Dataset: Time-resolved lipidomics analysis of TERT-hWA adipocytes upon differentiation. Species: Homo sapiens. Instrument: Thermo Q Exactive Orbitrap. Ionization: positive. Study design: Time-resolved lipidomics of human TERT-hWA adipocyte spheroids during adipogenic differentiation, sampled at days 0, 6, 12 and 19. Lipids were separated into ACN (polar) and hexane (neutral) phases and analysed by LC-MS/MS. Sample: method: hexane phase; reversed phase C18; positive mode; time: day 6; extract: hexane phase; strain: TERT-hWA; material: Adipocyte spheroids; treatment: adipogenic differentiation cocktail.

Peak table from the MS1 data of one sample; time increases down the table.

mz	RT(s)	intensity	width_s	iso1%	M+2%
336.2387	546	2.3e4	19	-	-
256.0626	546	2.0e4	22	-	-
708.5128	548	4.1e4	16	-	-
742.7629	548	3.2e4	113	-	-
504.4996	551	7.2e4	19	-	-
346.3473	551	4.3e4	16	-	-
362.2173	551	2.4e4	43	-	-
631.4973	554	2.1e5	11	-	-
586.4410	554	9.9e4	11	-	-
326.2689	554	2.9e4	25	-	-
582.8638	554	2.6e4	41	-	-
274.1648	554	2.6e4	84	-	-
554.4791	557	1.9e5	14	35	-
575.4088	557	8.5e4	11	-	-
791.5252	557	5.6e4	11	-	-
371.8851	557	3.2e4	162	-	-
521.3825	557	2.1e4	19	-	-
544.4582	559	2.1e5	19	36	-
672.4998	559	1.3e5	13	-	-
760.2013	559	1.2e5	14	62	-
572.4888	559	9.7e4	16	36	-
602.4216	559	9.0e4	11	-	-
658.4835	559	7.8e4	11	-	-
578.3743	559	6.0e4	11	-	-
565.3871	559	5.1e4	13	-	-
503.4102	559	4.2e4	30	-	-
548.4686	559	4.2e4	38	-	-
267.1208	559	3.2e4	162	-	-
610.5783	559	3.2e4	19	-	-
278.2695	559	3.1e4	119	-	-
259.1234	559	2.8e4	156	-	-
303.2898	559	2.7e4	108	-	-
393.2875	559	2.7e4	79	-	-
319.2846	559	2.6e4	41	-	-
610.4088	562	2.0e5	11	32	-
710.4918	562	1.6e5	11	51	-
715.4457	562	1.1e5	11	-	-
305.1359	562	8.6e4	11	-	-
640.5885	562	7.1e4	22	-	-
959.6597	562	5.5e4	11	-	-
525.3930	562	4.0e4	33	-	-
281.1654	562	3.1e4	140	-	-
304.2124	562	2.7e4	76	-	-
507.3481	565	1.2e5	11	-	-
758.5730	565	7.2e4	11	-	-
359.8592	565	4.7e4	373	-	-
330.3006	565	3.4e4	194	-	-
557.4460	565	3.0e4	70	-	-
565.8194	565	2.3e4	46	-	-
581.3975	567	8.1e4	11	-	-
305.2526	567	3.5e4	97	-	-
302.2331	567	3.2e4	119	-	-
468.8906	567	3.0e4	119	-	-
540.1612	573	8.4e4	16	-	-
252.9976	573	3.1e4	81	-	-
629.3716	573	2.7e4	38	-	-
265.1803	573	2.6e4	135	-	-
271.1902	573	2.3e4	38	-	-
567.8926	576	2.8e4	65	-	-
271.2272	576	2.6e4	24	-	-
492.8856	576	2.4e4	22	-	-
271.0332	578	7.8e4	162	-	-
433.3657	578	3.5e4	22	-	-
610.1852	578	3.0e4	57	-	-
253.1424	578	2.6e4	32	-	-
255.0591	581	2.3e5	191	-	-
383.3315	581	4.1e4	22	-	-
391.1079	581	3.0e4	84	-	-
266.1391	581	2.4e4	24	-	-
810.7503	581	2.4e4	24	-	-
585.4499	581	2.3e4	14	-	-
268.1994	581	2.2e4	30	-	-
309.2040	584	5.5e4	252	-	-
640.8341	584	2.3e4	14	-	-
431.2378	584	2.3e4	16	-	-
548.5052	584	2.3e4	22	-	-
540.4117	586	7.7e4	43	-	-
253.2162	586	3.1e4	62	-	-
329.1577	586	2.4e4	19	-	-
351.0998	589	1.3e5	266	23	-
525.3012	589	1.2e5	14	48	-
385.3472	589	5.3e4	14	-	-
631.8096	589	3.4e4	210	-	-
400.2335	589	2.7e4	38	-	-
428.8395	589	2.1e4	14	-	-
317.1154	592	9.0e4	191	-	-
517.4263	594	1.8e5	38	35	-
539.4082	594	1.7e5	38	-	-
495.8344	594	4.9e4	330	-	-
440.8701	594	2.9e4	21	-	-
385.1541	594	2.7e4	35	-	-
330.2641	594	2.7e4	30	-	-
421.8893	594	2.5e4	35	-	-
580.4945	597	9.8e4	22	-	-
360.3629	597	6.6e4	19	-	-
555.3824	597	5.3e4	40	-	-
460.4733	597	5.2e4	19	-	-
316.2486	597	2.6e4	14	-	-
365.3460	597	2.6e4	22	-	-
392.7963	597	2.2e4	19	-	-
558.3588	600	2.6e5	13	-	-
1063.5504	600	2.5e5	11	84	29
692.4813	600	1.0e5	13	50	-
647.4236	600	8.4e4	22	48	-
615.4294	600	7.9e4	11	-	-
664.4501	600	6.2e4	11	-	-
563.4872	600	5.9e4	38	-	-
429.2616	600	3.6e4	218	-	-
286.2745	600	3.4e4	170	-	-
497.8314	600	3.1e4	145	-	-
284.2224	600	3.1e4	43	-	-
375.0669	600	3.0e4	24	-	-
999.2912	603	2.1e5	11	85	49
998.2906	603	2.0e5	11	-	-
542.5153	603	3.8e4	35	-	-
282.2282	603	2.7e4	22	-	-
381.3415	603	2.6e4	105	-	-
470.2465	603	2.5e4	30	-	-
519.4396	605	6.3e4	43	48	-
713.5338	605	6.0e4	24	-	-
708.5782	605	5.8e4	27	-	-
385.2353	605	3.1e4	54	-	-
280.1757	605	3.0e4	151	-	-
283.9734	605	2.8e4	162	-	-
281.1733	608	5.1e4	320	-	-
814.5110	608	4.1e4	21	-	-
335.2214	608	3.6e4	268	-	-
352.2484	608	3.5e4	183	-	-
349.0606	608	3.1e4	54	-	-
541.4511	608	3.1e4	154	-	-
544.8937	608	2.2e4	16	-	-
554.5631	611	2.1e5	16	43	-
531.4867	611	1.8e5	13	33	-
836.5833	611	1.6e5	24	61	22
336.1290	611	6.6e4	268	-	-
569.4003	611	6.2e4	19	-	-
348.9906	611	3.8e4	151	-	-
346.0099	611	3.3e4	75	-	-
260.1941	611	2.6e4	48	-	-
818.7820	613	4.7e4	306	-	-
269.0747	613	4.3e4	178	-	-
269.1365	613	4.2e4	167	-	-
652.4489	613	4.1e4	13	-	-
719.8550	613	3.7e4	121	-	-
257.1000	613	2.9e4	40	-	-
337.2352	613	2.7e4	56	-	-
672.5002	616	1.1e5	11	-	-
299.1470	616	5.5e4	137	-	-
384.2081	616	5.4e4	231	-	-
709.8260	616	4.3e4	197	-	-
422.2906	616	3.4e4	218	-	-
377.3270	616	3.2e4	170	-	-
337.2529	618	1.6e5	11	-	-
392.3069	618	1.3e5	11	-	-
714.5832	618	1.3e5	11	-	-
635.4448	618	1.2e5	13	-	-
686.5517	618	1.1e5	11	-	-
700.5675	618	1.1e5	11	-	-
589.3891	618	9.1e4	13	-	-
736.6094	618	7.4e4	21	48	-
514.4840	618	5.8e4	35	-	-
257.1362	618	5.7e4	314	-	-
538.8003	618	5.4e4	352	-	-
380.2802	618	4.2e4	178	-	-
267.1582	618	3.8e4	282	-	-
276.2173	618	3.3e4	271	-	-
434.7810	618	3.0e4	35	-	-
299.1106	621	1.2e5	279	-	-
651.8677	621	4.7e4	231	-	-
271.1156	621	4.4e4	260	-	-
562.5416	621	4.3e4	11	-	-
674.7754	621	3.6e4	162	-	-
261.2428	621	3.5e4	207	-	-
472.4371	621	3.5e4	40	-	-
294.2643	621	3.2e4	13	-	-
504.4998	621	3.1e4	11	-	-
283.1515	621	3.0e4	62	-	-
452.3375	621	3.0e4	13	-	-
490.4265	624	1.7e5	16	42	-
524.5048	624	1.1e5	11	-	-
853.3792	624	1.1e5	11	-	-
518.4577	624	1.1e5	16	-	-
546.4872	624	1.0e5	11	-	-
813.5074	624	6.3e4	27	-	-
414.3131	624	4.4e4	183	-	-
548.5053	624	4.3e4	29	-	-
295.2267	624	4.0e4	271	-	-
740.7659	624	3.6e4	183	-	-
285.1313	624	3.2e4	43	-	-
717.4515	626	2.3e5	13	57	-
562.4838	626	1.7e5	13	-	-
520.4735	626	1.3e5	11	-	-
637.4825	626	9.5e4	11	-	-
590.5149	626	9.5e4	11	-	-
263.0819	626	5.0e4	94	-	-
641.8385	626	4.9e4	314	-	-
545.4584	626	4.8e4	19	-	-
560.4232	626	4.5e4	64	-	-
411.1726	626	4.3e4	194	-	-
288.1808	626	3.9e4	287	-	-
702.5373	626	3.1e4	108	-	-
383.2046	629	2.3e5	287	-	-
311.2571	629	1.1e5	11	-	-
567.4395	629	8.1e4	11	-	-
528.4991	629	6.1e4	51	-	-
556.5302	629	5.4e4	13	-	-
838.8395	629	4.7e4	170	-	-
556.4944	632	1.9e5	16	40	-
328.0119	632	6.9e4	236	-	-
780.6349	632	5.9e4	11	-	-
742.7626	632	3.6e4	51	-	-
604.3816	634	1.8e5	13	-	-
578.3738	634	1.3e5	13	-	-
748.4564	634	9.6e4	21	-	-
352.3064	634	5.6e4	370	-	-
1076.7152	637	2.1e5	21	52	-
796.5276	637	1.3e5	19	-	-
708.4281	637	1.2e5	16	-	-
731.4285	637	1.2e5	16	-	-
1070.7555	637	8.8e4	21	-	-
264.9286	637	7.8e4	1053	-	-
572.4877	637	6.4e4	24	-	-
400.9033	637	5.0e4	187	-	-
721.5078	640	2.1e5	21	-	-
777.5686	640	1.8e5	13	-	-
648.4270	640	1.8e5	13	-	-
706.4949	640	1.6e5	13	62	-
749.5385	640	1.4e5	13	-	-
889.3965	640	1.1e5	16	-	-
957.3818	640	1.0e5	11	-	-
685.4845	640	1.0e5	13	-	-
974.8090	640	8.9e4	21	-	-
571.4611	640	8.7e4	40	-	-
743.3918	642	2.4e5	13	60	-
784.5249	642	2.1e5	16	58	-
796.5626	642	1.8e5	16	41	-
793.5393	642	1.2e5	13	-	-
400.8280	642	8.0e4	520	-	-
393.2877	642	6.2e4	24	-	-
346.0098	642	5.9e4	303	-	-
408.9186	642	5.7e4	360	-	-
356.3890	642	5.6e4	185	-	-
963.5878	645	9.0e4	21	80	-
835.5238	645	7.8e4	21	-	-
274.1714	645	4.2e4	94	-	-
849.6024	650	1.1e5	14	56	-
585.4496	650	8.0e4	38	-	-
668.6202	650	6.6e4	27	-	-
626.2162	650	4.9e4	86	-	-
670.1501	650	4.7e4	11	-	-
509.5048	650	4.5e4	41	-	-
545.4582	650	4.3e4	27	-	-
332.8401	650	4.1e4	107	-	-
820.7792	650	4.0e4	113	-	-
291.8715	650	3.3e4	11	-	-
566.4792	653	1.2e5	11	-	-
562.8184	653	4.1e4	32	-	-
324.2372	653	3.9e4	110	-	-
808.5513	656	8.3e4	11	-	-
290.8668	656	7.6e4	295	-	-
594.5108	656	4.5e4	19	-	-
269.1749	656	4.2e4	344	-	-
582.8628	656	3.4e4	48	-	-
400.2332	656	3.1e4	19	-	-
1072.3091	659	1.5e5	11	-	-
408.2306	659	9.0e4	367	-	-
613.4815	659	8.6e4	24	-	-
533.4559	659	8.0e4	19	-	-
368.8718	659	4.8e4	118	-	-
460.3065	659	3.9e4	40	-	-
422.3849	659	3.5e4	62	-	-
381.3409	659	3.2e4	78	-	-
312.2300	659	3.1e4	30	-	-
280.0970	659	2.8e4	38	-	-
1073.3095	661	1.7e5	11	85	-
578.4793	661	5.3e4	11	-	-
266.1965	661	4.4e4	397	-	-
550.2184	664	2.1e5	14	51	35
518.5152	664	6.6e4	19	-	-
576.5572	664	4.8e4	16	-	-
513.3715	664	4.6e4	56	-	-
319.2245	664	3.5e4	54	-	-
560.4718	667	1.7e5	14	35	-
553.3702	667	8.1e4	14	-	-
571.4354	667	5.6e4	19	-	-
276.2173	667	3.6e4	118	-	-
480.3539	667	3.3e4	43	-	-
567.4395	669	1.3e5	13	-	-
520.5095	669	1.1e5	13	-	-
562.4838	669	1.0e5	13	-	-
590.5156	669	8.2e4	13	-	-
576.4761	669	7.2e4	11	-	-
426.8422	669	6.6e4	228	-	-
402.3583	669	3.2e4	38	-	-
505.3643	672	8.0e4	123	-	-
900.5782	672	7.8e4	11	-	-
267.1207	672	3.2e4	64	-	-
601.4777	675	3.7e4	19	-	-
352.1031	675	3.7e4	43	-	-
722.5155	678	1.3e5	11	-	-
764.6393	678	1.3e5	21	50	-
757.5389	678	1.2e5	21	60	-
728.4737	678	6.0e4	11	-	-
301.1617	678	2.9e4	19	-	-
601.4223	678	2.6e4	11	-	-
277.2166	680	1.7e5	13	-	-
715.5491	680	1.2e5	27	59	-
271.0330	680	7.0e4	113	-	-
536.8035	680	5.2e4	121	-	-
731.5218	680	3.3e4	13	-	-
497.2591	680	3.3e4	32	-	-
541.4028	683	1.8e5	13	-	-
548.5051	683	1.7e5	16	43	-
710.5929	683	1.0e5	29	-	-
316.2122	683	3.3e4	118	-	-
366.2643	683	3.2e4	24	-	-
330.3006	683	3.1e4	46	-	-
356.9099	683	2.8e4	35	-	-
644.4952	686	7.5e4	37	-	-
643.4923	686	7.0e4	16	-	-
801.6223	686	5.0e4	13	-	-
394.3019	686	4.6e4	118	-	-
326.3420	686	3.4e4	43	-	-
408.3110	686	2.7e4	27	-	-
325.2207	688	1.4e5	126	-	-
415.1865	688	3.3e4	35	-	-
284.9936	688	2.8e4	19	-	-
371.8851	688	2.7e4	24	-	-
569.4552	691	6.7e4	16	-	-
269.0746	691	4.3e4	110	-	-
639.4968	693	1.7e5	13	40	-
760.5311	693	1.7e5	13	56	-
662.5727	693	1.5e5	13	-	-
322.1863	693	1.3e5	504	-	-
737.4548	693	8.7e4	11	-	-
753.4276	693	6.4e4	11	-	-
517.4618	693	6.1e4	11	-	-
762.6253	693	4.5e4	21	-	-
283.1513	693	3.4e4	56	-	-
255.0590	696	2.2e5	121	-	-
448.2914	696	4.4e4	112	-	-
271.1155	696	4.1e4	126	-	-
482.2882	696	3.9e4	51	-	-
283.2259	696	3.4e4	29	-	-
799.5280	699	1.6e5	13	48	-
794.5723	699	1.2e5	13	60	-
822.6040	699	9.3e4	13	62	-
546.4890	699	7.8e4	40	-	-
567.4184	699	4.3e4	24	-	-
699.7968	699	4.0e4	54	-	-
274.1646	699	3.5e4	40	-	-
422.2904	699	3.4e4	99	-	-
544.8932	699	3.1e4	19	-	-
285.1313	699	2.8e4	35	-	-
596.6096	701	1.1e5	16	-	-
671.4863	701	6.8e4	16	-	-
666.5325	701	6.3e4	13	-	-
384.3475	701	3.8e4	94	-	-
434.7807	701	3.6e4	29	-	-
429.8438	701	3.4e4	54	-	-
497.8314	701	3.1e4	35	-	-
317.3053	701	3.1e4	40	-	-
489.8766	701	2.9e4	29	-	-
568.5784	704	2.4e5	16	34	-
610.6251	704	1.9e5	19	38	-
1096.0465	704	1.3e5	13	71	-
562.5177	704	9.2e4	11	-	-
703.4715	704	5.6e4	11	-	-
572.8476	704	3.7e4	13	-	-
516.4272	704	3.6e4	45	-	-
311.1469	704	3.4e4	48	-	-
337.2350	704	3.4e4	67	-	-
675.5180	707	6.2e4	11	-	-
651.4395	707	5.6e4	11	-	-
359.8591	707	4.2e4	105	-	-
334.8372	707	3.9e4	102	-	-
290.1964	707	3.3e4	54	-	-
253.1422	707	3.1e4	53	-	-
712.2347	709	9.6e4	11	-	-
532.5309	709	7.6e4	19	-	-
538.8001	709	5.3e4	123	-	-
964.7859	709	3.9e4	88	-	-
402.3583	709	3.6e4	56	-	-
563.3703	709	2.9e4	32	-	-
638.5721	712	1.4e5	11	33	-
665.5120	712	8.7e4	16	-	-
574.5185	715	9.5e4	21	-	-
552.5358	715	8.3e4	13	-	-
494.8310	715	5.1e4	105	-	-
251.1277	715	4.5e4	115	-	-
352.2334	715	4.2e4	112	-	-
702.5369	715	3.6e4	51	-	-
339.2888	715	3.5e4	13	-	-
259.2056	715	3.2e4	51	-	-
1146.3278	717	1.1e5	11	112	-
328.3213	717	4.2e4	204	-	-
674.7756	717	4.0e4	118	-	-
460.3062	717	3.8e4	51	-	-
283.1755	717	3.4e4	21	-	-
605.4550	720	2.3e5	13	39	-
